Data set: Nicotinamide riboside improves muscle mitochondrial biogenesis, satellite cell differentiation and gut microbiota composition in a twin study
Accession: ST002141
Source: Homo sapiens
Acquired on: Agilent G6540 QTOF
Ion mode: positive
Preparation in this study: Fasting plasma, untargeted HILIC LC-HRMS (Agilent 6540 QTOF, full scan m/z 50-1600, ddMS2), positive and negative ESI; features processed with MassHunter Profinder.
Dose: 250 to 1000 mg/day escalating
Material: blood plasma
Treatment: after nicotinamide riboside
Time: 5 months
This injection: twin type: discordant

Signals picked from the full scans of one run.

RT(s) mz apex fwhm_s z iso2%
704 183.148 3.7e2 4 - -
704 199.127 9.6e2 6 - -
704 710.207 8.2e2 42 - -
704 279.159 6.8e2 10 - -
704 169.130 4.2e2 12 - -
705 372.277 6.3e2 5 - -
705 352.317 5.3e2 10 - -
705 208.168 4.9e2 8 - -
705 107.070 4.3e2 6 - -
705 437.369 3.8e2 12 - -
705 138.055 3.7e2 7 - -
705 462.322 6.5e2 36 - -
705 153.139 5.8e2 6 - -
705 410.344 4.6e2 7 - -
706 347.316 7.8e2 15 - -
706 676.678 6.7e2 52 - -
706 498.405 5.3e2 5 - -
706 453.346 4.6e2 6 - -
707 168.123 1.1e3 20 - -
707 213.197 8.8e2 6 - -
707 541.446 7.6e2 10 - -
707 356.076 5.0e2 7 - -
707 528.424 4.7e2 3 - -
707 211.141 4.3e2 5 - -
707 152.098 3.7e2 4 - -
707 198.186 6.0e2 10 - -
707 133.104 4.1e2 11 - -
708 710.205 9.4e2 12 - -
708 290.288 5.6e2 4 - -
708 185.165 4.1e2 16 - -
708 406.197 4.1e2 4 - -
709 131.161 6.8e2 6 - -
709 364.307 6.4e2 9 - -
709 484.383 5.2e2 3 - -
709 305.268 4.8e2 6 - -
709 297.244 4.8e2 4 - -
709 226.118 4.8e2 6 - -
709 283.178 6.2e2 8 - -
709 156.139 5.3e2 7 - -
709 216.196 5.1e2 22 - -
709 235.133 5.1e2 13 - -
709 392.286 4.4e2 4 - -
709 344.227 4.2e2 10 - -
709 153.102 3.9e2 7 - -
710 628.499 1.1e3 57 1 -
710 372.274 7.3e2 24 - -
710 422.348 6.6e2 24 - -
710 350.291 4.7e2 4 - -
710 294.254 4.7e2 9 - -
710 528.442 4.2e2 6 - -
710 74.096 3.9e2 10 - -
710 252.207 3.7e2 10 - -
710 227.172 2.0e3 32 - -
710 138.101 6.1e2 13 - -
711 378.325 1.0e3 16 - -
711 365.344 8.9e2 23 - -
711 454.372 6.7e2 18 - -
711 209.163 6.6e2 20 - -
711 150.076 5.9e2 4 - -
711 171.149 5.8e2 12 - -
711 213.142 5.5e2 3 - -
711 312.159 4.9e2 9 - -
712 277.200 9.2e2 26 - -
712 89.060 7.3e2 9 - -
712 245.194 5.2e2 10 - -
712 209.167 5.2e2 7 - -
712 141.102 5.1e2 35 - -
712 172.171 5.0e2 5 - -
712 272.260 4.1e2 10 - -
712 410.371 3.9e2 5 - -
712 341.361 3.8e2 5 - -
712 242.220 7.9e2 10 - -
712 498.401 4.8e2 4 - -
712 421.354 4.1e2 7 - -
712 110.062 3.8e2 5 - -
713 300.202 6.9e2 6 - -
713 349.295 5.8e2 4 - -
713 256.263 5.6e2 15 - -
713 396.329 5.4e2 9 - -
713 178.122 5.0e2 5 - -
713 174.128 4.4e2 18 - -
713 115.086 3.8e2 5 - -
714 352.317 5.5e2 30 - -
714 256.229 4.9e2 12 - -
714 127.086 4.5e2 9 - -
714 356.313 3.8e2 4 - -
715 182.120 6.0e2 5 - -
715 484.409 5.7e2 7 - -
715 123.055 5.7e2 7 - -
715 200.201 4.9e2 7 - -
715 167.154 4.8e2 8 - -
715 208.132 4.5e2 9 - -
715 131.164 4.0e2 4 - -
715 92.933 7.7e2 6 - -
715 508.545 5.3e2 33 - -
715 294.248 4.8e2 6 - -
716 256.174 7.0e2 7 - -
716 708.509 4.2e2 54 - -
716 283.174 4.0e2 9 - -
716 240.200 3.8e2 5 - -
716 211.171 5.5e2 14 - -
716 258.210 4.9e2 5 - -
716 214.184 4.4e2 7 - -
716 347.312 4.2e2 7 - -
717 200.165 7.3e2 6 - -
717 563.470 4.1e2 7 - -
718 128.107 5.2e2 20 - -
718 119.089 3.8e2 7 - -
718 208.136 3.7e2 5 - -
718 203.066 1.1e3 10 - -
718 193.142 9.4e2 22 - -
718 213.137 8.6e2 5 - -
718 410.346 6.8e2 6 - -
718 226.123 6.3e2 6 - -
718 290.285 5.6e2 21 - -
718 297.241 4.2e2 2 - -
719 172.132 4.9e2 9 - -
719 163.130 4.7e2 13 - -
719 453.345 4.2e2 17 - -
719 366.318 3.8e2 7 - -
720 337.326 9.7e2 16 - -
720 223.217 6.4e2 10 - -
720 746.568 4.1e2 9 - -
720 245.193 7.7e2 9 - -
720 230.176 7.3e2 19 - -
720 496.341 7.1e2 23 - -
720 153.139 4.9e2 7 - -
721 255.204 4.9e2 6 - -
721 210.160 4.8e2 9 - -
721 369.349 4.5e2 9 - -
721 224.130 7.1e2 5 - -
721 344.227 5.0e2 5 - -
721 196.151 4.4e2 6 - -
722 227.176 1.6e3 4 - -
722 199.130 1.4e3 29 - -
723 213.196 8.0e2 6 - -
723 498.401 5.3e2 7 - -
723 372.343 5.1e2 5 - -
723 367.378 4.0e2 7 - -
723 432.282 3.7e2 5 - -
723 710.209 6.7e2 14 - -
723 153.102 4.7e2 4 - -
724 218.077 8.1e2 12 - -
724 111.055 5.5e2 13 - -
724 528.435 4.8e2 9 - -
724 325.204 4.4e2 9 - -
724 115.087 4.3e2 12 - -
724 586.455 4.0e2 8 - -
725 251.153 6.3e2 4 - -
725 112.039 4.9e2 10 - -
725 746.560 4.3e2 13 - -
725 170.130 4.2e2 7 - -
726 227.171 1.7e3 7 - -
726 365.347 6.0e2 11 - -
726 410.348 5.1e2 16 - -
726 135.054 3.9e2 9 - -
726 72.044 7.0e2 10 - -
726 172.169 6.0e2 16 - -
726 440.358 5.3e2 6 - -
726 629.505 5.3e2 5 - -
727 111.091 8.6e2 5 - -
727 272.258 4.2e2 11 - -
727 528.426 4.1e2 7 - -
727 166.123 3.7e2 4 - -
728 365.343 6.8e2 13 - -
728 306.278 6.2e2 5 - -
728 170.127 5.5e2 15 - -
728 153.137 4.3e2 7 - -
728 676.676 4.2e2 16 - -
728 288.252 4.0e2 13 - -
729 644.494 9.7e2 68 - -
729 107.070 7.0e2 11 - -
729 364.306 5.9e2 3 - -
729 542.425 5.6e2 9 - -
729 133.080 4.5e2 11 - -
729 422.344 4.5e2 6 - -
729 680.511 4.5e2 18 - -
729 437.373 4.3e2 15 - -
729 199.181 6.3e2 10 - -
729 659.512 6.2e2 18 - -
729 484.383 5.2e2 5 - -
729 280.237 4.7e2 12 - -
729 356.193 4.1e2 5 - -
730 243.207 1.1e3 6 - -
730 557.449 5.7e2 4 - -
730 138.102 5.6e2 23 - -
730 153.101 5.1e2 13 - -
730 356.318 4.4e2 13 - -
731 675.672 7.1e2 4 - -
731 211.144 6.0e2 10 - -
731 127.087 5.7e2 6 - -
731 240.199 4.7e2 13 - -
731 356.077 4.3e2 17 - -
731 364.141 3.8e2 5 - -
731 309.296 7.0e2 5 - -
731 520.338 5.4e2 5 - -
731 349.296 4.2e2 6 - -
731 572.455 3.8e2 8 - -
732 422.352 5.2e2 23 - -
732 294.207 5.2e2 8 - -
732 211.170 4.9e2 4 - -
732 126.109 4.7e2 15 - -
732 228.159 3.9e2 7 - -
732 629.499 3.8e2 8 - -
732 290.289 3.8e2 4 - -
732 227.173 1.9e3 15 - -
732 312.161 5.9e2 5 - -
732 100.112 4.1e2 26 - -
732 283.284 3.8e2 10 - -
732 61.039 3.8e2 7 - -
733 283.175 6.5e2 10 - -
733 216.195 4.6e2 7 - -
733 421.352 4.0e2 18 - -
734 352.323 5.7e2 9 - -
734 392.342 5.6e2 15 - -
734 566.569 5.2e2 16 - -
734 110.060 5.1e2 6 - -
734 178.123 4.3e2 5 - -
734 255.204 4.0e2 4 - -
734 280.261 4.0e2 4 - -
734 277.203 6.5e2 5 - -
734 141.102 5.1e2 8 - -
734 227.211 4.8e2 10 - -
734 132.065 3.7e2 4 - -
735 392.289 6.6e2 16 - -
735 298.046 5.0e2 9 - -
735 300.224 4.1e2 9 - -
735 196.126 4.0e2 6 - -
735 311.184 4.8e2 3 - -
735 226.119 4.6e2 5 - -
735 364.142 4.2e2 10 - -
735 256.224 4.0e2 2 - -
736 142.098 3.9e2 4 - -
737 382.331 6.0e2 7 - -
737 659.507 5.2e2 5 - -
737 193.145 8.9e2 5 - -
737 337.328 8.4e2 15 - -
737 256.173 6.8e2 6 - -
737 223.989 4.6e2 10 - -
737 514.420 4.4e2 4 - -
737 107.070 4.3e2 8 - -
738 115.086 5.1e2 4 - -
738 746.566 5.1e2 7 - -
739 337.322 6.8e2 7 - -
739 364.307 6.7e2 7 - -
739 167.118 6.5e2 9 - -
740 144.137 4.5e2 13 - -
740 508.547 4.2e2 13 - -
740 383.400 3.8e2 6 - -
740 454.372 8.0e2 15 - -
740 169.088 6.2e2 11 - -
741 365.346 6.4e2 8 - -
741 616.477 4.6e2 12 - -
741 254.211 4.0e2 5 - -
742 277.198 5.9e2 14 - -
742 312.157 5.0e2 6 - -
742 172.169 5.2e2 10 - -
743 156.112 7.3e2 4 - -
743 182.136 5.5e2 6 - -
743 396.358 4.8e2 10 - -
743 149.023 4.7e2 10 - -
743 252.123 4.4e2 6 - -
745 198.184 3.8e2 5 - -
745 454.379 7.0e2 6 - -
745 349.294 3.7e2 9 - -
746 255.207 5.6e2 2 - -
746 470.391 5.2e2 6 - -
746 392.286 4.0e2 9 - -
